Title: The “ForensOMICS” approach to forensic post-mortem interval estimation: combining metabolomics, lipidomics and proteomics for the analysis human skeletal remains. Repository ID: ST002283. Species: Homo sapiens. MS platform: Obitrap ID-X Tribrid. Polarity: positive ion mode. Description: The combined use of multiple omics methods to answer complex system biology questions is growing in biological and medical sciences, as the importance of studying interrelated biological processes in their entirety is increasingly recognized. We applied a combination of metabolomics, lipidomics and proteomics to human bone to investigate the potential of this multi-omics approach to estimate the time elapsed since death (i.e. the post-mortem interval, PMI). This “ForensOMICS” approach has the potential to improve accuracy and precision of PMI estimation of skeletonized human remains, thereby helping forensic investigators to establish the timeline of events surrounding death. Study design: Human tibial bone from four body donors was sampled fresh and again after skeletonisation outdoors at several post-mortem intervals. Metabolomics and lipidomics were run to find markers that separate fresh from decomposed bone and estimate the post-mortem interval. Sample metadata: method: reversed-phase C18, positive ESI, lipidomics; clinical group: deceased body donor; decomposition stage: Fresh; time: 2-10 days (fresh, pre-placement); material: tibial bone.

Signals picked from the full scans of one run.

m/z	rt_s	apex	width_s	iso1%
778.6198	481	9.2e5	9	-
601.4721	481	9.1e5	26	28
836.5891	481	7.6e5	6	-
689.5249	481	6.8e5	6	-
526.3959	481	6.2e5	15	-
552.5358	481	5.8e5	4	-
698.5575	481	5.2e5	5	57
881.6870	481	5.0e5	4	-
1024.8368	481	5.0e5	5	-
425.3679	481	4.9e5	37	-
817.6441	481	4.9e5	7	-
539.3850	481	4.7e5	6	-
712.6084	481	4.5e5	7	-
469.3618	481	4.5e5	21	-
866.0982	481	4.4e5	6	-
554.0603	481	4.4e5	14	-
889.6941	481	4.1e5	8	-
844.5868	481	4.1e5	17	-
822.5742	481	4.1e5	13	-
880.6864	481	4.0e5	18	-
717.5213	481	4.0e5	18	-
1038.7835	481	3.7e5	16	-
1013.7857	481	3.6e5	12	-
710.5574	481	3.5e5	11	-
436.3642	481	3.3e5	7	-
897.6808	481	3.1e5	12	-
524.7097	481	3.1e5	20	-
735.0240	481	3.0e5	4	-
738.5897	482	3.9e5	9	-
770.6067	482	3.8e5	7	-
887.6107	482	3.6e5	19	-
958.7340	482	3.3e5	8	-
562.5174	483	4.4e5	5	-
1052.8687	483	3.4e5	8	-
957.6851	483	3.1e5	4	-
908.7152	483	6.0e5	44	-
582.5941	484	1.6e6	4	28
804.6357	484	1.2e6	6	56
832.6671	484	1.0e6	5	39
865.6960	484	9.8e5	7	46
853.6963	484	5.0e5	13	-
558.4180	484	4.7e5	9	-
943.7170	484	4.5e5	10	-
900.6950	484	3.4e5	5	-
899.6953	484	3.4e5	6	-
534.3884	484	3.2e5	15	-
766.6196	484	2.9e5	6	-
597.7519	484	4.3e5	22	-
568.7358	484	4.2e5	16	-
519.0436	485	5.1e5	6	111
760.6105	485	2.9e5	7	-
862.6767	485	1.2e6	11	-
868.6864	485	3.9e5	16	-
848.2729	486	3.0e5	4	-
864.6922	487	1.5e6	11	-
892.7228	487	1.2e6	19	-
660.5570	487	8.1e5	5	49
891.7115	487	8.0e5	12	-
378.3591	487	7.0e5	23	-
510.4373	487	6.6e5	13	35
1006.7906	487	5.5e5	54	-
788.6418	487	4.7e5	6	44
640.5351	487	4.7e5	13	-
880.6156	487	4.6e5	16	-
762.6249	487	4.4e5	8	-
612.5033	487	4.0e5	3	-
793.6380	487	4.0e5	15	-
1017.8173	487	3.9e5	9	84
796.6284	487	3.9e5	15	-
767.6179	487	3.8e5	14	114
1097.7972	487	3.7e5	9	-
761.5475	487	3.1e5	12	-
922.6703	487	3.1e5	8	-
480.4270	487	2.9e5	9	-
448.3385	487	2.8e5	6	-
1040.8195	487	2.7e5	3	-
954.7451	487	3.2e5	4	-
724.5735	489	1.0e6	5	43
1052.7669	489	6.2e5	46	-
906.7011	489	4.4e5	10	-
554.4634	489	4.0e5	8	-
596.5261	489	3.1e5	4	-
888.6932	489	2.9e5	26	-
807.6527	489	2.8e5	12	-
738.6250	490	1.4e6	10	50
880.1147	490	8.6e5	5	-
466.4112	490	8.1e5	14	-
563.4038	490	8.0e5	3	-
710.5940	490	7.6e5	17	-
912.7492	490	6.8e5	10	-
684.5605	490	6.2e5	14	-
943.7375	490	6.1e5	6	-
800.5615	490	6.1e5	8	-
776.6405	490	6.0e5	7	-
954.7725	490	5.8e5	4	-
771.0523	490	5.1e5	10	-
808.6660	490	5.0e5	8	-
843.6763	490	4.5e5	7	-
736.5737	490	4.5e5	4	55
574.5177	490	4.4e5	5	56
480.3907	490	3.7e5	15	-
844.6683	490	3.7e5	5	74
1007.7962	490	3.6e5	11	-
436.4006	490	3.4e5	7	-
646.9715	490	3.4e5	9	-
395.3572	490	3.1e5	16	-
497.3897	490	2.8e5	4	-
470.3515	490	2.8e5	13	-
914.7085	490	4.8e5	12	-
665.7975	490	3.1e5	6	-
1174.3594	490	3.1e5	4	-
747.6390	491	3.2e5	5	-
1018.7547	491	3.1e5	23	-
812.6577	491	2.9e5	9	-
750.5888	491	1.4e6	4	45
548.3942	491	7.0e5	13	-
1146.3273	491	5.9e5	5	114
1149.3266	492	4.9e5	5	65
711.5973	492	4.2e5	20	-
909.7179	493	9.5e5	23	-
753.6069	493	6.1e5	14	-
622.5413	493	5.9e5	8	50
726.5872	493	3.9e5	8	-
524.3757	493	3.7e5	14	-
500.3806	493	3.2e5	11	-
834.6826	493	3.5e5	14	-
784.6300	493	2.8e5	12	-
851.7138	494	9.1e5	21	37
539.3850	494	5.9e5	14	-
842.6720	494	5.2e5	10	-
578.4134	494	5.1e5	2	-
828.6594	494	4.2e5	4	-
844.5881	494	3.2e5	13	-
824.6965	494	3.0e5	10	-
822.6816	494	1.3e6	15	-
986.7658	494	1.1e6	23	68
810.6456	494	1.1e6	17	-
752.6033	494	1.0e6	14	-
765.6440	494	9.6e5	11	33
923.6948	494	9.1e5	17	-
540.5358	494	8.3e5	3	-
856.6860	494	4.0e5	4	-
793.0655	494	3.5e5	20	-
436.3644	494	3.5e5	20	-
488.3598	494	3.4e5	26	-
666.1320	494	3.3e5	9	-
1013.7844	494	3.2e5	7	-
727.5914	494	3.1e5	5	-
815.0785	494	2.8e5	21	-
528.4386	494	2.7e5	13	-
1002.7594	495	4.3e5	35	-
539.0505	495	3.7e5	24	-
464.3745	496	4.5e5	33	-
596.5069	496	3.8e5	7	-
583.4109	496	3.6e5	5	-
814.6385	496	5.8e5	6	56
940.7239	496	5.5e5	14	51
932.7172	496	5.0e5	30	-
549.0630	496	4.4e5	9	-
563.7379	496	3.9e5	19	-
524.7094	496	3.7e5	6	-
483.8794	496	3.2e5	26	-
1008.8050	496	2.9e5	16	-
830.6512	496	2.8e5	6	-
781.6211	497	1.2e6	5	-
802.6560	497	6.1e5	10	-
854.6717	497	5.4e5	6	69
1017.8170	497	3.4e5	4	-
682.5624	497	3.1e5	12	-
858.6812	497	2.8e5	3	-
935.7336	497	1.6e6	15	-
890.7080	497	1.1e6	10	-
782.6199	497	1.0e6	4	40
774.6252	497	5.8e5	7	41
924.7002	497	5.6e5	19	-
883.7030	497	5.2e5	28	-
840.6564	497	3.6e5	5	-
1001.8210	497	3.2e5	14	-
818.6506	498	7.1e5	19	64
578.4143	498	3.6e5	8	-
809.6357	498	3.4e5	12	-
594.9476	498	3.1e5	10	-
845.6696	498	3.0e5	5	-
1005.7780	498	2.9e5	9	-
803.6638	500	1.5e6	7	51
850.7120	500	4.6e5	19	-
959.7370	500	3.8e5	13	-
1030.7906	500	3.4e5	24	-
694.5626	500	3.7e5	11	-
558.4180	500	3.1e5	9	-
992.7458	501	1.2e6	3	-
1036.7720	501	1.2e6	23	59
584.4738	501	1.0e6	36	-
904.6925	501	9.8e5	17	-
634.5415	501	8.2e5	7	53
1081.8012	501	7.4e5	3	-
1096.7921	501	7.3e5	3	46
1008.7413	501	6.9e5	3	-
1125.8284	501	6.8e5	9	-
1184.8463	501	5.2e5	24	-
